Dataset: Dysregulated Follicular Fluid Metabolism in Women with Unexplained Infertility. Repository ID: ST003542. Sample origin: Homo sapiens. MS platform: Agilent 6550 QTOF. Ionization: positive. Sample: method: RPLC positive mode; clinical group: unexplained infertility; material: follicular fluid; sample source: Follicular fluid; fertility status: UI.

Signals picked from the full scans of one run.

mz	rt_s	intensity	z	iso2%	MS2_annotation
570.5037	628	4.0e4	1	26
609.2767	628	4.0e4	1	-
533.4526	628	3.8e4	1	25
516.4238	628	3.8e4	1	11
602.5284	628	3.4e4	-	-
510.4483	628	3.1e4	1	-
618.4962	628	3.1e4	-	-
551.4640	628	2.6e4	1	-
447.3440	628	2.0e4	1	-
437.3955	628	2.0e4	1	-
670.5570	628	1.6e4	1	-
472.4338	628	1.5e4	1	-
622.5369	630	1.9e5	1	-
616.5469	630	1.1e5	1	9
884.6020	630	6.2e4	1	15
561.4835	630	3.9e4	1	13
492.4018	630	2.9e4	1	-
492.4357	630	2.0e4	1	-
427.3861	630	2.0e4	-	-
372.2408	630	1.7e4	1	-
672.5695	630	1.6e4	-	-
599.4592	630	1.6e4	1	-
492.4713	630	1.5e4	1	-
673.5247	633	1.6e5	1	-	SM 32:2;O2, C37H73N2O6P [M+H]+
598.5361	633	1.1e5	1	13
624.5514	633	9.8e4	1	24
862.6204	633	9.2e4	1	13
590.4511	633	5.4e4	-	-
606.4457	633	3.9e4	1	-
700.5663	633	3.8e4	-	-
580.4320	633	2.0e4	1	-
584.4187	633	1.9e4	-	-
844.6093	633	1.6e4	1	-
430.3770	636	2.4e5	-	-
531.4052	636	1.8e5	1	9
431.3844	636	1.5e5	1	4	C29H51O2+
544.4545	636	8.9e4	1	7
368.4226	636	5.6e4	1	-
576.4667	636	4.0e4	-	-
682.5593	636	2.9e4	1	-
661.5236	636	2.8e4	1	-
604.5215	636	1.5e4	-	-
355.2818	636	1.5e4	-	-
656.5748	636	1.4e4	1	-
675.5410	639	1.2e6	1	10	SM 32:1;O2, C37H75N2O6P [M+H]+
429.3706	639	3.1e5	-	-
592.4655	639	2.5e5	1	8	C32H67NO6P+
568.4246	639	2.5e5	1	8
520.5054	639	8.9e4	1	7	C34H66NO2+
697.5211	639	5.1e4	1	-
566.4511	639	3.7e4	-	-
512.4639	639	3.1e4	1	-
687.5397	639	2.1e4	-	-
165.0897	639	1.7e4	-	-
699.5379	639	1.7e4	-	-
717.5501	639	1.5e4	-	-
701.5565	642	3.0e6	1	-	SM 34:2;O2, C39H77N2O6P [M+H]+
723.5381	642	1.0e5	1	-	C39H77N2NaO6P+
551.4208	642	2.9e4	1	-
538.4794	642	2.5e4	1	-
549.4055	642	2.4e4	1	-
476.3616	642	2.3e4	1	-
567.4154	642	2.3e4	-	-
586.4325	642	1.4e4	1	-
689.5565	645	4.6e5	1	8
537.5327	645	2.6e5	1	6
725.5525	645	1.6e5	1	-
727.5689	645	8.3e4	1	-
582.5888	645	3.0e4	1	9
452.4794	645	2.9e4	1	-
719.5652	645	2.3e4	1	-
572.4845	645	1.8e4	1	-
608.4604	645	1.7e4	1	-
703.5726	648	6.8e6	1	11
184.0725	648	2.5e5	1	1	C5H15NO4P+
730.5349	648	9.2e4	1	-
774.5578	648	3.8e4	1	-
754.5341	648	3.6e4	1	-
740.5185	648	3.2e4	1	-
715.5692	648	2.4e4	1	-
282.2776	648	2.2e4	1	-
716.5205	648	1.7e4	-	-
379.3518	648	1.6e4	1	-
798.5586	648	1.5e4	1	-
778.5342	648	1.5e4	1	-
729.5870	651	2.9e5	1	-	SM 36:2;O2, C41H81N2O6P [M+H]+
756.5503	651	2.4e5	1	-	PC 34:3, C42H78NO8P [M+H]+
565.5627	651	5.1e4	1	7
724.5255	651	4.4e4	-	-
764.5194	651	3.4e4	1	-	C43H75NO8P+
717.5835	651	3.1e4	-	-	SM 35:1;O2, C40H81N2O6P [M+H]+
776.5706	651	1.8e4	1	-
780.5503	654	2.7e5	1	-	C44H78NO8P [M+H]+
708.5088	654	1.9e5	1	9
663.4499	654	1.2e5	1	9
732.5495	654	7.5e4	1	-
744.5513	654	5.2e4	-	-
804.5482	654	4.1e4	1	-
750.5390	654	3.7e4	1	-
480.5104	654	3.4e4	1	-
748.5257	654	2.7e4	-	-
830.5635	654	2.4e4	1	-
782.5664	657	2.5e6	1	-
758.5668	662	3.7e6	1	-	PC 34:2, C42H80NO8P [M+H]+
806.5668	662	7.4e5	1	-	C46H80NO8P [M+H]+
731.6009	662	8.9e4	1	12
752.5536	662	2.2e4	1	-
508.5413	662	1.7e4	1	7
784.5814	666	9.8e5	1	-
808.5811	666	4.3e5	1	-
766.5695	666	8.1e4	1	-	PC O-36:5, C44H80NO7P [M+H]+
832.5792	666	2.4e4	1	-	PC 40:7, C48H82NO8P [M+H]+
742.5698	669	4.9e4	1	-	PC O-34:3, C42H80NO7P [M+H]+
768.5855	673	1.3e5	1	-	PC O-36:4, C44H82NO7P [M+H]+
792.5844	673	3.1e4	1	-
466.5313	673	1.9e4	1	-
494.5626	676	5.4e4	1	6
463.4449	676	2.1e4	1	4
760.5814	680	1.2e6	1	11
794.6018	680	1.4e5	1	-	PC O-38:5, C46H84NO7P [M+H]+
734.5652	680	5.6e4	1	10
757.6173	684	5.6e4	-	-
744.5847	684	5.2e4	1	-
770.5996	684	4.4e4	1	-
810.5979	688	1.1e6	1	-
834.5973	688	2.4e5	1	-	PC 40:6, C48H84NO8P [M+H]+
522.5937	688	6.5e4	1	7
720.5843	688	1.5e4	1	11
786.5985	691	2.3e6	1	-	PC 36:2, C44H84NO8P [M+H]+
836.6122	691	2.2e5	1	-
746.6014	691	5.4e4	1	-
820.6156	691	3.0e4	1	-
812.6129	694	6.8e5	1	-
796.6168	694	1.5e5	1	29
809.6455	694	3.0e4	-	-
838.6267	698	1.3e5	1	-
822.6324	698	7.8e4	1	-	PC O-40:5, C48H88NO7P [M+H]+
772.6146	698	5.0e4	-	-	PC O-36:2, C44H86NO7P [M+H]+
763.5966	698	3.6e4	1	4
811.6652	701	1.7e6	1	-	SM 42:3;O2, C47H91N2O6P [M+H]+
785.6502	701	6.2e5	-	-	SM 40:2;O2, C45H89N2O6P [M+H]+
814.6271	701	2.8e5	1	28
759.6327	701	2.2e5	-	-	SM 38:1;O2, C43H87N2O6P [M+H]+
840.6422	701	7.0e4	1	-
848.6477	701	7.0e4	1	-
864.6430	701	4.9e4	1	-	PC 42:5, C50H90NO8P [M+H]+
787.6644	705	6.5e5	1	-
799.6653	705	2.6e5	1	-	SM 41:2;O2, C46H91N2O6P [M+H]+
850.6644	705	2.2e5	1	-	PC O-42:5, C50H92NO7P [M+H]+
824.6479	705	1.1e5	1	-	PC O-40:4, C48H90NO7P [M+H]+
184.0722	705	9.5e4	1	-	C5H15NO4P+
773.6456	705	5.6e4	1	23	SM 39:1;O2, C44H89N2O6P [M+H]+
874.6628	705	3.4e4	1	-
892.8408	705	2.4e4	1	-
833.6462	705	1.7e4	-	-
831.6932	705	1.6e4	1	-
876.6796	707	1.1e5	1	-
367.3337	707	1.0e5	1	-
533.5235	707	6.2e4	1	7
826.6636	707	4.8e4	-	-
842.6575	707	2.6e4	1	-
894.8549	707	1.5e4	1	-
846.7485	707	1.4e4	1	-
900.7971	711	1.6e5	1	-
872.7648	711	4.3e4	1	-
898.7800	711	4.2e4	1	-
924.7953	711	3.4e4	1	-
855.7305	711	2.9e4	1	-
908.7464	711	2.9e4	1	22
848.7641	711	2.8e4	1	-
695.5694	711	1.9e4	1	-
647.5710	711	1.6e4	1	-
813.6812	713	3.8e6	1	-	SM 42:2;O2, C47H93N2O6P [M+H]+
902.8133	713	3.6e5	1	-
874.7811	713	1.2e5	1	-
926.8115	713	7.5e4	1	-
601.5150	713	4.8e4	1	-
857.7519	713	3.7e4	1	-
575.4993	713	3.2e4	1	-
863.6856	713	3.1e4	1	31
561.5537	713	2.0e4	1	-
888.7960	713	1.9e4	1	-
649.5868	713	1.8e4	1	29
876.7967	717	1.5e5	1	-
928.8273	717	1.1e5	1	-
577.5155	717	8.4e4	1	12
603.5307	717	5.5e4	1	21
881.7451	717	3.5e4	1	-
282.2773	717	2.4e4	1	-
580.6352	717	2.2e4	1	-
551.4992	717	2.2e4	1	-
883.7663	717	1.9e4	1	-
859.7667	717	1.9e4	1	22
904.8282	720	3.5e5	1	19
878.8105	720	1.0e5	1	16
827.6945	720	8.9e4	1	31
852.6782	720	7.9e4	1	-	PC O-42:4, C50H94NO7P [M+H]+
890.8110	720	2.1e4	1	-
839.6892	720	1.5e4	-	-
801.6797	722	1.8e5	1	14
930.8430	722	1.3e5	1	-
671.5701	722	9.4e4	1	28
902.6940	722	2.9e4	1	-
718.8113	722	2.5e4	1	-
608.6660	722	2.5e4	1	-
257.2247	722	1.6e4	1	-
815.6937	726	8.3e5	1	9	SM 42:1;O2, C47H95N2O6P [M+H]+
878.6961	726	3.0e5	1	24	PC O-44:5, C52H96NO7P [M+H]+
854.6942	726	5.9e4	1	-	PC O-42:3, C50H96NO7P [M+H]+
746.8422	726	3.2e4	1	-
243.2090	726	2.1e4	1	-
105.0690	726	1.7e4	-	-
175.1470	726	1.5e4	-	-
369.3499	729	3.1e6	1	3	C27H45+
315.2301	729	1.9e5	-	-	C21H31O2+
835.6618	729	1.1e5	1	-	C47H93N2NaO6P+
316.2384	729	3.8e4	1	-
904.7099	729	3.6e4	1	-
161.1312	729	2.5e4	1	-	C12H17+
147.1160	729	2.1e4	1	-	C11H15+
331.2219	729	1.6e4	1	-
841.7093	729	1.5e4	1	29
774.8723	729	1.4e4	1	-
664.7283	731	1.4e4	1	-
135.1159	731	1.4e4	-	-
585.2668	736	6.8e4	1	6
299.1371	736	5.9e4	1	-
856.7097	736	2.8e4	1	25
906.7258	736	2.7e4	1	-
692.7591	736	1.5e4	1	-
666.6138	738	5.6e4	1	19
310.3083	738	1.9e4	1	-
421.3152	741	2.7e5	1	3
376.2574	741	2.6e5	1	3	C21H34N3O3+
837.6750	741	4.9e4	1	-	C47H95N2NaO6P+
680.6292	741	3.9e4	1	23
694.6470	744	6.1e5	1	18
718.6457	744	1.5e5	1	18
692.6286	744	2.3e4	1	-
338.3401	747	3.0e5	1	3
893.6188	747	1.4e4	1	-
566.5661	752	3.5e4	-	-
149.0225	752	2.4e4	-	-
482.9506	752	2.1e4	2	-
663.4495	752	2.0e4	1	14
544.4533	755	1.9e4	1	-
391.2817	758	2.4e4	1	-
537.5324	769	1.1e5	-	-
460.2662	769	2.7e4	-	-	C26H38NO6+
628.5482	777	1.4e4	1	-
712.6406	803	1.8e4	-	-
684.6097	806	2.2e4	1	-
810.7486	811	1.8e4	-	-
656.5783	814	1.8e4	-	-
848.7647	827	2.4e4	-	-
837.7679	827	1.4e4	-	-
565.5633	830	9.3e4	-	-
822.7489	830	2.5e4	-	-
796.7332	830	1.6e4	1	-
851.7836	843	1.7e4	-	-
808.7332	843	1.5e4	1	-
823.7525	843	1.4e4	-	-
708.5074	846	5.9e4	1	-
582.5895	859	5.2e4	-	-	C36H76N3O2+
538.5352	859	4.1e4	-	-
593.5938	859	1.7e4	-	-	C38H77N2O2+
824.7642	862	2.6e4	-	-
925.7989	862	1.8e4	-	-
834.7490	867	1.5e4	-	-
850.7801	871	3.3e4	-	-
924.7958	892	2.7e4	-	-
862.7800	892	1.8e4	1	-
836.7644	896	2.6e4	-	-
852.7949	896	2.5e4	-	-
610.6206	900	5.3e4	-	-	C38H80N3O2+
583.5924	900	2.1e4	-	-
838.7794	921	2.2e4	-	-
158.1528	967	3.2e4	-	-	C9H20NO+
611.6235	967	2.1e4	-	-
864.7951	976	2.2e4	-	-
520.3472	988	1.7e4	1	-
436.3391	997	5.4e4	1	5	C26H46NO4+
464.3702	997	3.0e4	1	-
383.3974	1002	1.2e5	1	4
585.2667	1002	5.8e4	1	6
274.2724	1002	4.2e4	1	-	C16H36NO2+
324.2146	1002	1.9e4	1	-
407.2668	1002	1.6e4	1	-
127.0990	1005	4.2e4	-	-
304.2981	1005	4.0e4	1	-
786.5959	1005	2.8e4	-	-	PC 36:2, C44H84NO8P [M+H]+
584.2587	1005	2.5e4	-	-
368.4226	1005	2.1e4	1	-
784.5789	1005	1.8e4	-	-
332.3288	1005	1.7e4	1	-
291.1638	1005	1.5e4	-	-
289.1668	1005	1.4e4	-	-
758.5653	1010	5.7e4	1	-	PC 34:2, C42H80NO8P [M+H]+
782.5643	1010	2.7e4	1	-
609.2767	1010	2.4e4	1	8	C33H41N2O9+
703.5701	1010	1.4e4	-	-
524.3674	1014	5.0e4	1	5
343.2932	1014	3.1e4	1	-	C19H39N2O3+
284.3293	1014	2.9e4	1	-
316.2460	1014	2.7e4	1	-
240.2305	1014	2.3e4	1	-
371.3243	1014	1.8e4	1	-
496.3373	1018	2.4e5	1	4	LPC 16:0, C24H50NO7P [M+H]+
520.3369	1018	6.7e4	1	-	LPC 18:2, C26H50NO7P [M+H]+
522.3512	1018	3.4e4	1	-
143.0008	1018	3.1e4	-	-
544.3360	1018	2.1e4	1	29
150.1114	1018	1.9e4	-	-
129.9930	1018	1.4e4	-	-
102.1270	1023	1.1e5	1	-
108.0804	1023	2.7e4	-	-
104.1065	1031	2.2e4	1	-
129.0992	1036	1.6e4	1	-
113.1065	1047	2.5e4	1	-
179.0648	1059	1.7e4	-	-
